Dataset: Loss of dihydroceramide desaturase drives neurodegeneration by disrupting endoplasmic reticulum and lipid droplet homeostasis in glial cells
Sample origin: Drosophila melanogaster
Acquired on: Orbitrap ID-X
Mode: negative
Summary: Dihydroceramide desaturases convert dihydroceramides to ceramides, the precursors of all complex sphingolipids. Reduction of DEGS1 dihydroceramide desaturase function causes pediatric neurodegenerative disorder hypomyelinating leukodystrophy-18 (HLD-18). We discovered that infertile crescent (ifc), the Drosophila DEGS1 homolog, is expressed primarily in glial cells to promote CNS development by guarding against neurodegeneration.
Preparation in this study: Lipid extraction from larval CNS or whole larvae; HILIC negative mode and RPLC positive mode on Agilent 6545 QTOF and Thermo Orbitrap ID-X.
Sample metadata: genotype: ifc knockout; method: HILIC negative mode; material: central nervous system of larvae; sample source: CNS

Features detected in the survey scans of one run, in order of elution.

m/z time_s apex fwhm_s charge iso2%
115.051 343 2.6e3 15 - -
173.957 343 2.6e3 17 - -
122.025 343 2.3e3 44 - -
209.013 343 2.2e3 9 - -
117.929 343 2.1e3 15 - -
424.034 343 2.1e3 8 - -
155.947 343 2.0e3 15 - -
110.036 343 1.9e3 34 - -
96.985 343 1.9e3 45 - -
557.144 343 1.8e3 8 - -
89.024 345 1.7e4 45 - -
100.986 345 8.9e3 119 - -
242.052 345 8.6e3 29 - -
128.034 345 7.1e3 8 - -
125.900 345 6.8e3 43 - -
159.031 345 6.5e3 34 - -
135.045 345 5.8e3 47 - -
155.046 345 4.8e3 27 - -
162.031 345 4.4e3 23 - -
71.014 345 3.7e3 32 - -
336.899 345 3.7e3 17 1 -
156.041 345 2.9e3 25 - -
156.057 345 2.3e3 65 - -
283.030 345 2.1e3 8 - -
159.066 345 1.8e3 32 - -
143.035 347 7.1e3 38 - -
113.024 347 6.0e3 15 - -
179.056 347 5.8e3 29 - -
283.259 347 5.7e3 22 - -
157.123 347 5.2e3 19 - -
144.975 347 3.9e3 32 - -
129.019 347 3.6e3 11 - -
142.041 347 3.5e3 30 - -
361.007 347 3.4e3 11 - -
144.066 347 3.1e3 13 - -
143.108 347 2.7e3 32 - -
215.033 347 2.3e3 13 - -
169.062 347 2.1e3 15 - -
108.045 347 1.8e3 19 - -
83.024 349 6.4e3 36 - -
